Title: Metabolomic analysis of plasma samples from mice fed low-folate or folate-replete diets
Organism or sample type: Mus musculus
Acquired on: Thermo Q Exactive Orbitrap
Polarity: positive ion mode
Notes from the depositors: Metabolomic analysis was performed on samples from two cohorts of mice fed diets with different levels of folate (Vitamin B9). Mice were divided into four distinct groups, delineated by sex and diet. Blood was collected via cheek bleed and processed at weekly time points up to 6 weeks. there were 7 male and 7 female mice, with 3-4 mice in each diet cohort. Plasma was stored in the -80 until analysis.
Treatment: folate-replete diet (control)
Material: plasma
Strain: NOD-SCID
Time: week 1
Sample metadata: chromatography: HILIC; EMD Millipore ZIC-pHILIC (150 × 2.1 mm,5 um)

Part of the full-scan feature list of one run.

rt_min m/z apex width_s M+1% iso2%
7.15 90.177 2.1e5 13 - -
7.15 240.159 1.9e5 16 - -
7.15 126.055 1.6e5 9 - -
7.15 447.346 1.2e5 9 - -
7.17 115.112 1.2e6 322 - -
7.17 118.120 4.7e5 12 - -
7.17 258.183 3.9e5 15 - -
7.17 80.049 2.3e5 29 - -
7.17 317.110 2.1e5 8 - -
7.17 356.218 2.0e5 15 - -
7.17 118.094 2.0e5 11 - -
7.17 766.571 1.8e5 24 - -
7.17 318.131 1.6e5 8 - -
7.17 839.632 1.5e5 21 - -
7.17 135.143 1.4e5 35 - -
7.17 244.118 1.2e5 14 - -
7.19 262.091 3.7e5 11 - -
7.19 500.297 3.6e5 20 - -
7.19 87.175 3.2e5 16 - -
7.19 283.126 3.2e5 15 - -
7.19 162.050 3.2e5 18 - -
7.19 739.268 1.7e5 15 - -
7.19 273.041 1.6e5 5 - -
7.19 87.287 1.6e5 7 - -
7.19 798.597 1.6e5 21 - -
7.21 123.097 4.4e5 12 - -
7.21 171.090 2.4e5 15 - -
7.21 176.128 2.0e5 24 - -
7.21 985.308 2.0e5 9 - -
7.21 866.772 1.8e5 13 140 -
7.21 107.070 1.8e5 22 - -
7.21 76.088 1.6e5 13 - -
7.21 252.049 1.4e5 13 - -
7.21 109.076 1.4e5 14 - -
7.21 249.185 1.1e5 12 - -
7.21 133.086 1.1e5 16 - -
7.23 159.113 5.0e5 11 - -
7.23 96.081 3.2e5 13 - -
7.25 116.070 8.5e5 5 - -
7.25 834.816 8.2e5 8 - -
7.25 855.127 3.0e5 13 - -
7.25 72.064 1.6e5 12 - -
7.25 184.069 1.2e5 15 - -
7.25 781.404 1.1e5 12 - -
7.27 871.132 8.3e5 6 - -
7.27 835.017 5.6e5 18 - -
7.27 893.289 5.4e5 40 - -
7.27 870.274 3.5e5 14 - -
7.27 118.092 3.3e5 14 - -
7.27 871.561 2.5e5 11 - -
7.27 744.588 2.3e5 14 - -
7.27 212.110 2.2e5 4 - -
7.27 854.556 2.2e5 14 - -
7.27 73.078 1.3e5 8 - -
7.27 797.586 1.3e5 9 - -
7.29 911.184 5.0e5 29 - -
7.29 92.732 1.7e5 11 - -
7.31 227.139 3.9e5 15 - -
7.31 187.108 3.0e5 25 - -
7.31 434.334 1.3e5 12 - -
7.31 81.045 1.2e5 8 - -
7.33 834.916 9.7e5 8 - -
7.33 873.565 8.1e5 37 - -
7.33 306.081 6.7e5 17 - -
7.33 892.717 4.7e5 15 - -
7.33 834.315 2.5e5 8 - -
7.33 322.054 2.5e5 14 - -
7.33 158.045 1.7e5 8 - -
7.35 284.099 1.2e6 15 16 -
7.35 927.684 7.4e5 8 - -
7.35 763.868 4.4e5 6 - -
7.35 910.432 2.8e5 17 - -
7.35 175.071 2.3e5 9 - -
7.35 746.568 1.8e5 26 - -
7.37 893.146 9.4e5 11 - -
7.37 127.050 4.1e5 13 - -
7.37 123.040 1.6e5 17 - -
7.37 172.153 1.4e5 12 - -
7.38 927.017 8.3e5 40 - -
7.38 834.816 7.8e5 9 - -
7.38 969.140 7.5e5 8 - -
7.38 764.244 4.7e5 34 - -
7.38 174.168 2.2e5 20 - -
7.38 189.149 2.1e5 217 - -
7.38 826.974 1.8e5 9 - -
7.38 192.131 1.4e5 12 - -
7.40 910.683 6.4e5 9 - -
7.40 893.433 5.8e5 21 - -
7.40 763.993 4.8e5 8 - -
7.40 304.175 1.7e5 12 - -
7.42 327.158 9.9e5 18 - -
7.42 155.010 3.0e5 14 - -
7.42 117.077 2.7e5 14 - -
7.42 905.592 1.8e5 15 - -
7.44 117.068 1.1e6 13 - -
7.44 927.574 1.1e6 28 - -
7.44 910.934 7.2e5 29 62 -
7.44 116.064 6.1e5 11 - -
7.44 927.909 4.0e5 8 - -
7.44 116.056 3.4e5 11 - -
7.44 122.120 1.9e5 12 - -
7.44 74.072 1.2e5 7 - -
7.46 764.118 6.5e5 12 - -
7.46 737.253 5.3e5 13 52 -
7.46 872.705 4.0e5 9 - -
7.46 893.576 3.5e5 29 - -
7.46 156.138 1.8e5 52 - -
7.48 873.707 7.3e5 22 - -
7.48 927.795 5.5e5 25 - -
7.48 160.035 5.1e5 12 - -
7.48 157.097 4.3e5 17 - -
7.48 121.087 3.5e5 13 - -
7.48 138.053 3.1e5 11 - -
7.48 217.118 3.1e5 25 - -
7.48 221.017 2.8e5 12 - -
7.48 615.184 1.8e5 5 - -
7.48 186.205 1.7e5 12 - -
7.48 144.102 1.6e5 26 - -
7.48 178.123 1.2e5 12 - -
7.50 219.019 5.2e5 15 - -
7.50 873.851 4.8e5 26 - -
7.50 676.084 3.9e5 8 - -
7.50 960.465 2.3e5 15 - -
7.50 368.094 1.8e5 14 - -
7.50 90.177 1.5e5 9 - -
7.50 107.607 1.4e5 9 - -
7.52 873.992 2.6e5 25 - -
7.52 824.554 2.2e5 17 - -
7.52 498.281 2.0e5 14 - -
7.52 109.101 1.8e5 15 - -
7.52 81.248 1.1e5 6 - -
7.54 116.104 1.1e6 17 - -
7.54 208.191 1.5e5 11 - -
7.56 872.849 1.1e6 20 - -
7.56 971.142 8.2e5 11 - -
7.56 892.860 7.3e5 12 - -
7.56 116.077 5.7e5 14 - -
7.56 872.125 4.4e5 13 - -
7.56 241.155 4.3e5 18 - -
7.56 960.689 3.3e5 8 - -
7.58 213.123 2.5e5 22 - -
7.58 143.082 1.7e5 11 - -
7.58 107.620 1.6e5 11 - -
7.60 870.989 9.4e5 6 - -
7.60 152.128 9.2e5 747 - -
7.60 834.516 6.3e5 28 - -
7.60 871.526 5.1e5 16 109 -
7.60 123.117 1.8e5 18 - -
7.60 84.081 1.5e5 11 - -
7.60 107.595 1.4e5 9 - -
7.62 185.201 9.5e5 33 - -
7.62 217.155 5.3e5 13 - -
7.62 871.626 4.7e5 27 - -
7.62 872.705 3.5e5 7 - -
7.62 182.071 3.0e5 9 - -
7.62 126.091 2.9e5 11 - -
7.62 211.105 2.2e5 12 - -
7.64 834.416 4.5e5 8 - -
7.64 141.066 2.1e5 19 - -
7.64 774.596 1.7e5 12 - -
7.66 121.065 6.1e5 15 - -
7.66 215.175 5.4e5 12 - -
7.66 236.073 3.2e5 59 - -
7.66 966.805 3.2e5 19 - -
7.66 140.143 1.3e5 12 - -
7.68 970.920 1.0e6 25 - -
7.68 226.045 6.9e5 18 - -
7.68 743.490 4.5e5 6 - -
7.68 289.139 2.7e5 14 - -
7.68 874.871 2.6e5 14 - -
7.68 966.913 2.5e5 7 - -
7.68 89.618 2.0e5 20 - -
7.68 313.176 1.7e5 19 - -
7.70 971.031 8.8e5 28 - -
7.70 219.134 6.5e5 11 - -
7.70 137.060 5.0e5 13 - -
7.70 95.049 4.2e5 14 - -
7.70 963.800 3.3e5 14 - -
7.70 963.362 2.1e5 9 - -
7.70 910.432 1.8e5 14 - -
7.70 90.177 1.7e5 22 - -
7.70 107.645 1.7e5 12 - -
7.72 118.065 1.0e6 13 - -
7.72 797.249 9.0e5 16 48 -
7.72 969.251 7.4e5 33 - -
7.72 91.054 6.1e5 13 - -
7.72 969.362 5.8e5 33 - -
7.72 968.028 4.2e5 7 - -
7.72 764.120 3.6e5 13 - -
7.72 807.275 2.7e5 14 - -
7.72 187.144 2.2e5 12 - -
7.72 223.108 1.9e5 11 - -
7.72 128.071 1.7e5 8 - -
7.74 743.841 6.7e5 13 - -
7.74 171.096 5.8e5 18 - -
7.74 204.063 5.5e5 9 - -
7.74 144.096 5.3e5 13 - -
7.74 173.082 4.5e5 15 - -
7.74 212.105 4.3e5 8 - -
7.74 87.511 3.3e5 18 - -
7.74 183.078 2.8e5 13 - -
7.74 107.608 2.4e5 16 - -
7.74 129.092 2.3e5 13 - -
7.74 107.049 1.9e5 8 - -
7.76 871.825 6.8e5 20 - -
7.76 871.926 6.5e5 13 - -
7.76 875.034 5.0e5 8 - -
7.76 783.628 4.9e5 11 - -
7.76 988.814 3.4e5 11 - -
7.76 182.146 2.1e5 8 - -
7.78 782.832 6.3e5 8 - -
7.78 972.475 3.9e5 8 - -
7.78 794.028 3.6e5 18 - -
7.78 800.614 2.7e5 15 - -
7.78 757.555 2.6e5 16 - -
7.78 120.081 1.9e5 18 - -
7.80 969.139 1.1e6 19 - -
7.80 794.298 3.2e5 12 - -
7.82 875.231 7.6e5 26 - -
7.82 871.724 5.8e5 12 - -
7.82 892.716 4.7e5 19 - -
7.82 972.256 4.5e5 12 - -
7.82 708.516 4.2e5 8 - -
7.82 675.992 4.2e5 12 - -
7.82 84.396 3.3e5 9 - -
7.84 743.541 8.9e5 11 - -
7.84 676.038 4.0e5 6 - -
7.84 86.951 2.9e5 61 - -
7.86 144.066 3.2e5 18 - -
7.86 107.620 2.3e5 12 - -
7.88 873.930 5.9e5 25 - -
7.88 966.471 2.8e5 7 - -
7.88 735.729 2.2e5 7 - -
7.90 273.108 1.2e6 18 - -
7.90 676.264 9.6e5 6 - -
7.90 874.027 6.5e5 5 - -
7.90 874.516 4.2e5 8 - -
7.90 708.087 4.0e5 24 - -
7.90 291.118 3.9e5 14 - -
7.90 162.135 2.6e5 8 - -
7.90 212.014 2.2e5 45 - -
7.92 874.694 6.8e5 11 - -
7.92 826.379 4.2e5 18 - -
7.92 90.065 3.0e5 20 - -
7.93 708.182 1.0e6 9 - -
7.93 743.742 9.1e5 11 - -
7.93 826.435 5.2e5 12 - -
7.93 707.560 3.6e5 14 - -
7.93 102.091 2.2e5 8 - -
7.93 370.355 2.0e5 9 - -
7.95 875.530 6.4e5 13 - -
7.95 825.988 5.2e5 13 87 -
7.95 161.092 4.6e5 13 - -
7.95 969.918 3.7e5 12 - -
7.97 708.372 1.0e6 32 - -
7.97 676.129 1.0e6 7 - -
7.97 794.208 8.5e5 8 - -
7.97 782.724 7.6e5 14 - -
7.97 874.636 7.5e5 7 88 -
7.97 782.830 7.2e5 9 - -
7.97 929.363 4.9e5 20 - -
7.97 215.094 2.8e5 48 - -
7.99 875.330 1.1e6 9 - -
7.99 162.103 9.4e5 14 - -
7.99 782.673 6.3e5 24 - -
7.99 162.101 4.7e5 13 - -
7.99 742.138 4.1e5 25 - -
7.99 162.126 3.4e5 12 - -
7.99 646.864 3.4e5 17 - -
7.99 218.113 3.1e5 9 - -
8.01 873.228 9.7e5 20 - -
8.01 646.950 6.2e5 5 - -
8.01 971.251 5.2e5 19 - -
8.01 362.138 4.0e5 24 - -
8.01 369.214 3.4e5 11 - -
8.01 144.102 3.1e5 13 - -
8.01 708.656 3.0e5 18 - -
8.01 215.139 2.9e5 20 - -
8.01 189.113 2.6e5 11 - -
8.01 794.114 2.5e5 14 - -
8.03 782.779 8.6e5 26 - -
8.03 743.441 5.8e5 14 68 -
8.03 782.992 4.3e5 9 - -
8.03 302.071 4.1e5 11 - -
8.03 972.367 3.9e5 8 - -
8.05 743.642 9.1e5 17 - -
8.05 874.751 8.3e5 14 - -
8.05 874.930 7.7e5 20 - -
8.05 929.179 3.2e5 9 - -
8.05 139.050 2.0e5 9 - -
8.07 743.691 9.2e5 17 - -
8.07 676.357 7.5e5 9 - -
8.07 676.311 7.0e5 19 - -
8.07 676.037 6.6e5 24 - -
8.07 871.725 5.0e5 14 - -
8.07 190.119 2.2e5 7 - -
8.07 307.026 2.0e5 7 - -
8.09 244.129 1.2e6 26 - -
8.09 708.468 6.9e5 17 - -
8.09 929.426 3.3e5 8 - -
8.09 266.111 3.1e5 18 - -
8.09 445.165 2.7e5 18 - -
8.11 676.173 1.2e6 18 - -
8.11 676.082 1.1e6 8 - -
8.11 743.792 9.4e5 21 - -
8.11 826.100 7.6e5 22 - -
8.11 874.871 7.3e5 12 - -
8.11 875.028 4.9e5 20 - -
8.11 674.217 4.7e5 8 - -
8.11 315.082 4.2e5 15 - -
8.11 893.288 3.9e5 11 - -
8.11 303.118 2.9e5 7 - -
8.11 873.564 2.4e5 13 - -
8.11 212.176 1.9e5 7 - -
8.11 172.116 1.7e5 9 - -
8.13 826.156 6.9e5 8 - -
8.13 826.211 6.1e5 14 - -
8.13 782.620 5.6e5 33 - -
8.13 875.430 3.3e5 12 - -
8.13 815.632 2.8e5 17 - -
8.13 735.730 2.8e5 20 - -
8.13 206.045 2.3e5 9 - -
8.13 84.620 1.8e5 8 - -
8.15 708.229 9.1e5 8 - -
8.15 782.936 7.9e5 17 - -
8.15 675.946 5.8e5 13 - -
8.15 706.991 4.2e5 11 - -
8.17 708.277 8.9e5 6 - -
8.17 675.991 5.7e5 32 - -
8.17 197.090 5.2e5 13 - -
8.17 112.076 3.3e5 14 - -
8.17 134.081 2.3e5 13 - -
8.19 826.266 7.9e5 18 - -
8.19 646.907 6.1e5 14 - -
8.19 708.515 5.3e5 5 - -
8.19 674.852 5.1e5 13 - -
8.19 708.087 4.6e5 14 - -
8.19 198.089 3.5e5 9 - -
8.19 212.106 3.4e5 12 - -
8.19 674.944 3.4e5 13 - -
8.21 148.097 7.0e5 14 - -
8.23 199.217 8.0e5 36 - -
8.23 173.092 7.6e5 13 - -
8.23 782.673 6.5e5 8 - -
8.23 706.845 3.5e5 8 - -
8.23 90.066 2.4e5 12 - -
8.23 781.092 2.3e5 11 - -
8.23 123.040 1.9e5 20 - -
8.25 674.718 4.8e5 11 - -
8.25 969.250 4.0e5 12 - -
8.25 853.494 3.8e5 9 - -
8.25 653.606 2.9e5 9 - -
8.27 676.083 1.0e6 5 - -
8.27 646.777 5.4e5 15 - -
8.27 646.689 4.0e5 13 - -
8.27 710.783 1.7e5 11 - -
8.29 676.218 8.4e5 16 - -
8.29 744.727 7.7e5 6 - -
8.29 782.884 6.1e5 25 - -
8.29 708.278 6.0e5 9 - -
8.29 744.489 5.2e5 32 - -
8.29 683.270 4.3e5 12 - -
8.29 781.221 2.8e5 9 - -
8.29 343.161 2.7e5 9 - -
8.29 172.067 2.6e5 6 - -
8.29 189.114 1.9e5 9 - -
8.29 789.256 1.9e5 11 - -
8.31 868.623 2.9e5 14 - -
8.31 714.472 2.5e5 9 - -
8.31 927.126 2.4e5 15 - -
8.33 714.374 5.2e5 23 - -
8.33 708.562 4.0e5 13 - -
8.33 822.748 2.8e5 14 - -
8.33 790.994 2.6e5 12 - -
8.33 246.181 2.6e5 9 - -
8.33 269.111 2.5e5 6 - -
8.35 743.842 4.8e5 9 - -
8.35 714.232 4.6e5 11 - -
8.35 988.811 4.6e5 27 - -
8.35 212.105 3.5e5 7 - -
8.35 787.963 3.2e5 12 - -
8.35 303.118 2.4e5 8 - -
8.37 826.378 3.8e5 9 - -
8.37 653.521 3.0e5 19 - -
8.37 868.736 2.7e5 8 - -
8.39 743.591 9.2e5 7 - -
8.39 520.275 3.6e5 16 48 -
8.39 706.893 3.6e5 11 - -
8.39 90.064 2.2e5 27 - -
8.43 205.068 9.6e5 12 - -
8.43 781.712 7.0e5 11 - -
8.43 652.343 3.5e5 13 - -
8.43 169.036 3.2e5 7 - -
8.43 683.407 3.0e5 8 - -
8.43 646.820 2.7e5 16 - -
8.43 184.064 2.4e5 9 - -
8.43 152.047 2.1e5 24 - -
8.43 168.077 1.8e5 6 - -
8.44 744.680 8.6e5 5 - -
8.44 348.176 4.7e5 18 - -
